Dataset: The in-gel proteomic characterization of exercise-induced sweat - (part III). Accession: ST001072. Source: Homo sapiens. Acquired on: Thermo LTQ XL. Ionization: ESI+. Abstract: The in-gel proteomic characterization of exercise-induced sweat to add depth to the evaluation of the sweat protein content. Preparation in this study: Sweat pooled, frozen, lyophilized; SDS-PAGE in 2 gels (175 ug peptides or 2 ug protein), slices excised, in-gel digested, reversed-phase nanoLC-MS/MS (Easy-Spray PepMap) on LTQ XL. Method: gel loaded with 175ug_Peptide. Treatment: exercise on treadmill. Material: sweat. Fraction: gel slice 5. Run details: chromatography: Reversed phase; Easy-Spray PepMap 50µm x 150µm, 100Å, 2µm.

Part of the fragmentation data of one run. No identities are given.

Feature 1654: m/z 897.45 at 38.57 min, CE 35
798.51 999
869.48 435
669.33 380
878.68 292
879.46 202
797.87 78
782.81 71
880.32 69
877.92 62
761.03 58

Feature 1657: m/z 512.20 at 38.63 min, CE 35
204.01 999
366.11 855
168.00 620
494.17 303
186.03 229
493.24 202
468.08 71
495.20 65
314.08 56
492.03 55

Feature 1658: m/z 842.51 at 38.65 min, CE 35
387.36 999
824.39 578
825.49 407
456.19 282
555.26 170
823.53 150
357.15 113
805.84 96
438.17 90
502.42 89

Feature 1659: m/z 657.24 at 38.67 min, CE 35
366.07 999
639.11 532
203.96 316
274.15 182
638.25 168
537.15 120
636.84 115
621.06 113
292.11 97
563.04 97

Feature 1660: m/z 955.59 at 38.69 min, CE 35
387.36 999
937.40 813
938.47 559
569.28 320
668.36 313
936.55 207
771.59 189
502.35 178
920.68 136
682.08 126

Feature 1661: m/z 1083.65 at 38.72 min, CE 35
1066.66 999
1065.66 564
387.38 76

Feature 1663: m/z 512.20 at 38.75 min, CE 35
204.02 999
366.18 704
167.98 597
494.03 383
493.35 216
186.11 173
495.03 124
365.57 69
468.21 65
476.30 60

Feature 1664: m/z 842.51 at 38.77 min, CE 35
387.31 999
824.25 831
825.45 518
456.33 234
555.33 170
438.09 154
823.10 154
485.22 142
357.10 123
805.73 121

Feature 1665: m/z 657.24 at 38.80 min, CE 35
366.05 999
639.12 561
204.05 303
638.35 216
274.09 150
537.11 132
292.07 122
621.16 101
562.94 100
610.97 77

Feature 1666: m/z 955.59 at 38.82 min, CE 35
387.41 999
937.61 576
938.67 372
569.36 301
668.26 231
936.80 225
771.70 137
551.03 126
920.08 122
452.12 107

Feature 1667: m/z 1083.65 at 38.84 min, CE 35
1066.71 999
1065.60 678
387.46 75

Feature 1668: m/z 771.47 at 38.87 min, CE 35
669.38 999
387.26 515
670.41 441
752.74 356
754.54 228
753.56 223
385.13 121
734.92 93
484.10 85
648.96 78

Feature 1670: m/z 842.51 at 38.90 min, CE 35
387.47 999
824.00 542
824.87 438
825.63 366
456.39 230
805.97 184
555.42 156
485.38 135
438.21 129
569.15 123

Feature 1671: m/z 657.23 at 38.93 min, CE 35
366.17 999
639.06 832
204.09 396
274.11 221
536.90 212
292.02 173
562.99 153
621.19 109
521.10 86
637.01 85

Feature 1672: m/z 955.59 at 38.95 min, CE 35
387.29 999
937.66 593
938.70 492
936.77 358
569.25 290
470.15 217
668.32 205
452.20 196
840.83 150
456.29 141

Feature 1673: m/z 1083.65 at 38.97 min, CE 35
1066.76 999
1065.87 771
387.38 102
1065.00 83

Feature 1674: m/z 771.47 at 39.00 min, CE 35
669.39 999
387.32 514
670.39 443
752.90 278
753.61 244
754.67 217
484.15 115
385.09 106
735.11 100
752.27 85

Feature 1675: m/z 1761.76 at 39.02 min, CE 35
1615.78 999
1616.72 542
1049.47 340
1495.69 273
1717.77 186
903.46 151
1743.75 128
1496.76 113
1395.77 101
1050.55 99

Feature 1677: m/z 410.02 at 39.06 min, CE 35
391.92 999
232.06 968
266.01 930
391.02 703
350.06 568
264.98 369
185.97 358
199.97 229
184.09 229
365.20 204

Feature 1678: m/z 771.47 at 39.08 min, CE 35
669.39 999
387.36 508
753.13 474
670.35 408
754.50 277
484.13 101
752.21 98
385.12 88
735.17 76
502.47 54

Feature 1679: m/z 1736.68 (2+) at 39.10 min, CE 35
1452.62 999
1700.44 815
1590.79 655
1387.71 649
1105.48 615
1412.67 567
1825.47 518
1718.80 433
1462.47 418
1688.57 413

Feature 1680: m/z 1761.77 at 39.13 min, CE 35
1615.82 999
1049.51 397
1615.16 392
1495.77 283
1717.91 229
903.54 205
1743.81 154
1395.55 122
1571.62 86
1597.71 82

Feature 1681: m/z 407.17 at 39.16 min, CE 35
204.02 999
389.07 688
388.35 216
222.06 180
125.98 152
186.07 143
138.00 110
370.90 109
390.06 90
363.06 88

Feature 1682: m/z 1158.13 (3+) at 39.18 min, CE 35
1139.83 999
1140.51 523
1076.18 316
1120.14 282
1043.78 269
1021.70 244
1121.68 237
1110.49 231
1035.22 186
1036.01 184

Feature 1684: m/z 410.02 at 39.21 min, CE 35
265.99 999
231.98 912
392.06 877
391.14 736
350.01 677
264.97 442
263.98 277
393.06 268
186.03 250
200.07 232

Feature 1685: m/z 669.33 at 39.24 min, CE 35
597.41 999
651.42 513
652.36 402
650.81 347
343.22 291
466.34 200
571.30 182
554.60 168
633.15 164
639.35 148

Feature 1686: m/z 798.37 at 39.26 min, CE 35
669.40 999
770.45 307
780.29 299
781.40 161
779.40 114
668.79 82
761.91 76
753.45 73
683.82 48
763.05 47

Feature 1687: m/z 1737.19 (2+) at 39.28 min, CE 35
1591.25 999
1615.69 948
1720.03 645
1481.04 424
657.17 360
1073.51 307
639.49 303
1135.33 287
1436.94 282
1626.60 276

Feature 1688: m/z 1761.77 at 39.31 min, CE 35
1615.71 999
1049.60 354
1615.07 271
1495.74 202
903.52 193
1717.69 149
1395.57 140
1597.73 95
1412.68 92
1743.90 86

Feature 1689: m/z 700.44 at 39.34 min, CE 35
681.96 999
387.35 788
683.39 429
682.65 297
678.14 252
607.07 242
665.22 216
679.83 204
585.96 188
655.98 184

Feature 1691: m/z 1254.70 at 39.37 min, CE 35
1107.63 999
1089.68 252
862.54 175
749.49 138
880.37 121
767.47 96
1008.39 77
1236.68 76
636.30 47
699.38 42

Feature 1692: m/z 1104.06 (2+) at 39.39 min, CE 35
1086.78 999
1047.78 553
1085.71 360
1090.54 313
1039.73 309
1054.85 306
1087.71 196
1038.86 170
1030.37 166
1082.22 164

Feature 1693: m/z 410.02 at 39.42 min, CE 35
266.01 999
231.94 912
392.09 649
391.18 504
350.03 464
264.96 376
264.00 261
185.86 255
200.02 230
393.06 199

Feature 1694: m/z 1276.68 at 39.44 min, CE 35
1101.69 999
1147.67 699
1030.68 626
1258.75 536
1232.65 444
1129.64 359
623.51 233
1111.64 190
676.34 137
1029.98 90

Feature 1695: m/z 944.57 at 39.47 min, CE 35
797.54 999
779.50 248
570.29 166
552.28 153
457.19 113
926.38 82
698.46 74
439.31 62
375.32 44

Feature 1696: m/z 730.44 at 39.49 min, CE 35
712.39 999
583.38 578
565.44 536
484.25 178
488.26 90
375.27 83
547.40 83
242.07 72
356.22 43

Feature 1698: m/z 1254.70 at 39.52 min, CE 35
1107.58 999
1089.62 249
862.42 199
749.36 168
880.36 127
767.30 107
1008.44 87
1236.72 70
699.30 61
636.23 42

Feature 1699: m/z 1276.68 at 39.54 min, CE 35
1101.71 999
1030.59 703
1147.75 639
1258.67 615
1232.72 467
1129.62 368
623.41 216
1111.61 188
676.32 135
1147.15 79

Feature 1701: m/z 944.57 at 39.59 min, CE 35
797.49 999
779.53 238
570.32 163
552.22 151
457.06 121
923.38 86
926.60 83
698.35 80
439.28 62
375.27 46

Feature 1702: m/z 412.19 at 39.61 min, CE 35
277.19 999
265.08 954
311.11 140
394.07 124
136.05 119
368.14 74
393.23 68
367.17 54
283.30 46
384.28 45

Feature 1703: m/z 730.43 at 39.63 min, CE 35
712.47 999
565.41 600
583.44 541
711.69 196
484.17 189
488.37 101
375.33 84
242.09 81
547.33 79
721.08 75

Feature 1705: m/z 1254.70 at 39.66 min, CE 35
1107.60 999
1089.61 249
862.31 192
749.30 167
880.38 122
767.23 107
1008.58 79
1236.70 75
699.38 49

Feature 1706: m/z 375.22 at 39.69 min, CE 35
129.02 999
247.13 689
228.07 586
357.00 490
358.11 366
183.13 320
211.15 149
148.12 105
210.30 53
374.85 47

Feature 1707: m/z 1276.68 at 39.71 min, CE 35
1101.63 999
1030.60 710
1147.91 532
1258.76 483
1129.64 375
1232.73 372
623.41 235
1147.28 175
1111.73 160
676.36 142

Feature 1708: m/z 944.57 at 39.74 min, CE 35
797.47 999
779.54 246
570.18 185
552.26 153
926.42 122
923.40 111
457.10 108
698.28 92
439.12 77
375.32 44

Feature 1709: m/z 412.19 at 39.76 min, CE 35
277.08 999
265.07 978
394.13 167
311.14 119
136.01 111
393.28 105
368.12 81
384.29 61
395.05 60
310.51 54

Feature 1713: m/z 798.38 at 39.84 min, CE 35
669.37 999
770.36 269
779.64 236
780.56 172
781.48 89
753.54 57

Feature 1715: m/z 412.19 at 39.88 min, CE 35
277.11 999
265.05 889
394.11 252
310.95 184
368.14 127
136.11 99
393.23 97
367.12 79
384.34 71
395.14 66

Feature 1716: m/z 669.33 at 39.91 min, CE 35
597.33 999
646.85 440
652.34 335
651.15 334
343.28 283
647.49 244
466.29 217
571.33 192
660.04 170
637.77 144

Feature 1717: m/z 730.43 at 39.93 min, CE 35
712.38 999
565.48 492
583.34 474
484.22 155
711.38 125
375.21 98
242.22 68
488.23 66
547.47 65
694.39 61

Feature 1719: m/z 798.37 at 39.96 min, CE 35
669.40 999
779.63 403
780.56 223
770.48 222
781.40 129
753.71 65
761.90 52
769.77 49

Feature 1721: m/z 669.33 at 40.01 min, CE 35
597.43 999
646.83 585
650.97 461
647.51 339
652.31 326
343.26 268
660.13 230
466.20 227
637.77 225
651.67 194

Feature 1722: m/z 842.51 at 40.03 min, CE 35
696.48 999
387.22 505
825.51 463
824.70 428
678.45 224
469.11 145
597.29 135
555.31 125
356.14 121
826.57 120

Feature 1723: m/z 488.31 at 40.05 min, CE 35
242.12 999
341.28 795
470.14 575
323.20 206
471.07 202
469.45 198
197.13 137
389.17 128
375.28 124
246.98 110

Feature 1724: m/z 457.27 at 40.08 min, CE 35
439.20 999
438.50 440
187.19 392
344.20 337
215.13 242
413.04 218
343.42 198
428.72 183
440.10 164
326.11 164

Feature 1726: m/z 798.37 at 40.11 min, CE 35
669.38 999
780.36 434
779.42 411
770.39 290
781.37 116
684.20 56
753.41 54
761.61 52
651.32 42
762.65 42

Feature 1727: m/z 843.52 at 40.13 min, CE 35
696.47 999
387.28 534
824.79 526
825.63 464
678.43 207
456.28 152
469.06 144
826.74 136
807.16 131
356.15 114

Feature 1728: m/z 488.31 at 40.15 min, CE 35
242.18 999
341.27 827
470.09 739
471.05 279
323.17 261
247.16 184
389.19 179
197.18 177
469.24 165
445.12 127

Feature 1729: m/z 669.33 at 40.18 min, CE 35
597.38 999
646.86 959
651.10 698
647.62 400
652.25 388
343.25 282
637.97 269
659.72 263
571.35 212
466.26 210

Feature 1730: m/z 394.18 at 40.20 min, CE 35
259.17 999
247.01 843
376.04 826
283.08 613
377.03 326
120.09 282
351.11 269
375.22 243
350.10 224
230.02 205
